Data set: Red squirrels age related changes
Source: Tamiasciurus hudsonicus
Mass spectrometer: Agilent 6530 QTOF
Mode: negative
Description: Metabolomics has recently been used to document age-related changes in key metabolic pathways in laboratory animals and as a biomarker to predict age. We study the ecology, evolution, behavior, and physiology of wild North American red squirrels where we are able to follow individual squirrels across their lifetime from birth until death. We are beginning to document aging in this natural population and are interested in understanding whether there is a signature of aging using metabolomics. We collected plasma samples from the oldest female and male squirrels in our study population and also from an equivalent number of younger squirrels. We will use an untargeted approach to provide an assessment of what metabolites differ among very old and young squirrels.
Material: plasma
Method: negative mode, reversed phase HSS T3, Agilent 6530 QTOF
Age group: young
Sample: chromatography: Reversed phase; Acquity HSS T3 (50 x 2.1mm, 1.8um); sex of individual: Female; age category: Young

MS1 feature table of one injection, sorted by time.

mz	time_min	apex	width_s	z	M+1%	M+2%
403.093	22.58	1.4e3	3	-	-	-
471.156	22.58	1.1e3	3	-	-	-
657.367	22.59	6.2e3	4	-	-	-
659.367	22.59	3.4e3	3	-	-	-
427.146	22.59	2.6e3	3	-	-	-
649.341	22.59	2.2e3	2	-	-	-
457.281	22.59	1.8e3	3	-	-	-
487.321	22.59	1.1e3	5	-	-	-
868.570	22.60	4.7e3	2	1	58	-
464.153	22.60	2.8e3	5	1	41	-
936.558	22.60	2.0e3	2	-	-	-
707.408	22.60	1.2e3	3	-	-	-
931.535	22.60	1.1e3	7	-	-	-
478.301	22.60	1.1e3	4	-	-	-
654.310	22.60	6.1e3	3	-	-	-
297.243	22.60	3.8e3	4	1	21	-
467.338	22.60	2.7e3	8	1	37	-
628.321	22.60	2.5e3	4	-	-	-
641.302	22.60	1.9e3	4	-	-	-
985.659	22.60	1.3e3	5	1	61	-
704.339	22.61	6.4e3	4	-	-	-
626.323	22.61	6.3e3	6	-	-	-
834.534	22.61	1.6e3	7	1	61	-
766.310	22.61	1.4e3	3	-	-	-
776.578	22.62	2.4e3	5	1	47	-
772.327	22.62	2.0e3	6	1	45	-
974.704	22.62	1.6e3	4	1	68	-
716.304	22.62	1.1e3	4	-	-	-
578.295	22.62	1.1e3	3	-	-	-
299.228	22.63	3.2e3	3	-	-	-
745.580	22.63	3.0e3	3	1	57	-
759.595	22.63	2.7e3	3	1	71	50
707.419	22.63	2.0e3	3	1	68	-
937.671	22.63	2.0e3	3	-	-	-
449.318	22.63	1.7e3	5	-	-	-
538.349	22.63	1.7e3	3	-	-	-
726.455	22.63	1.6e3	3	-	-	-
440.151	22.63	1.5e3	4	-	-	-
255.232	22.63	1.3e3	9	-	-	-
321.197	22.64	6.4e3	4	1	17	-
393.291	22.64	4.6e3	15	1	21	-
426.170	22.64	3.7e3	4	-	-	-
145.926	22.64	1.6e3	7	-	-	-
697.393	22.64	1.4e3	2	-	-	-
119.908	22.64	1.3e3	5	-	-	-
384.253	22.64	1.3e3	4	-	-	-
620.357	22.65	5.3e3	3	-	-	-
464.313	22.65	5.1e3	3	-	-	-
599.508	22.65	4.1e3	4	1	48	18
544.331	22.65	3.3e3	2	-	-	-
401.149	22.65	2.9e3	4	1	27	39
585.491	22.65	2.7e3	4	1	45	-
353.143	22.65	1.7e3	4	1	37	-
622.385	22.65	1.6e3	3	-	-	-
688.343	22.65	1.5e3	3	-	-	-
610.334	22.65	1.5e3	3	-	-	-
469.266	22.65	1.3e3	12	-	-	-
372.120	22.65	1.2e3	3	-	-	-
594.277	22.65	1.1e3	3	-	-	-
337.152	22.65	4.6e3	7	-	-	-
174.956	22.65	3.1e3	5	-	-	-
365.247	22.65	1.8e3	2	-	-	-
405.300	22.65	1.6e3	4	-	-	-
455.262	22.65	1.4e3	3	-	-	-
180.972	22.65	1.2e3	13	-	-	-
440.289	22.66	2.1e3	2	-	-	-
893.545	22.66	1.5e3	5	1	49	-
377.446	22.66	1.4e3	10	-	-	-
323.220	22.66	1.2e3	3	-	-	-
595.358	22.66	1.2e3	4	-	-	-
475.178	22.66	1.1e3	5	-	-	-
379.273	22.67	5.0e3	28	-	-	-
401.290	22.67	3.7e3	3	-	-	-
373.312	22.67	2.9e3	3	-	-	-
962.648	22.67	2.1e3	3	-	-	-
430.145	22.67	1.5e3	4	-	-	-
716.294	22.67	1.4e3	5	-	-	-
892.561	22.67	1.3e3	2	-	-	-
561.335	22.68	6.2e3	6	-	-	-
824.582	22.68	5.5e3	3	1	59	-
655.313	22.68	2.9e3	5	-	-	-
519.229	22.68	2.2e3	2	-	-	-
285.244	22.68	1.7e3	2	-	-	-
705.353	22.68	1.6e3	3	-	-	-
355.286	22.69	4.7e3	3	-	-	-
450.301	22.69	2.9e3	3	-	-	-
449.151	22.69	1.6e3	5	-	-	-
597.342	22.69	1.2e3	4	-	-	-
283.264	22.70	2.6e3	3	-	-	-
714.506	22.70	1.8e3	4	-	-	-
287.224	22.70	1.9e3	5	-	-	-
765.560	22.70	1.1e3	4	-	-	-
548.298	22.71	5.0e3	4	1	22	-
587.507	22.71	4.5e3	3	1	42	-
309.204	22.71	3.2e3	3	-	-	-
573.492	22.71	3.1e3	3	1	39	-
494.327	22.71	2.2e3	4	1	41	-
414.173	22.71	2.1e3	6	-	-	-
370.144	22.71	2.0e3	5	-	-	-
491.352	22.71	2.0e3	9	-	-	-
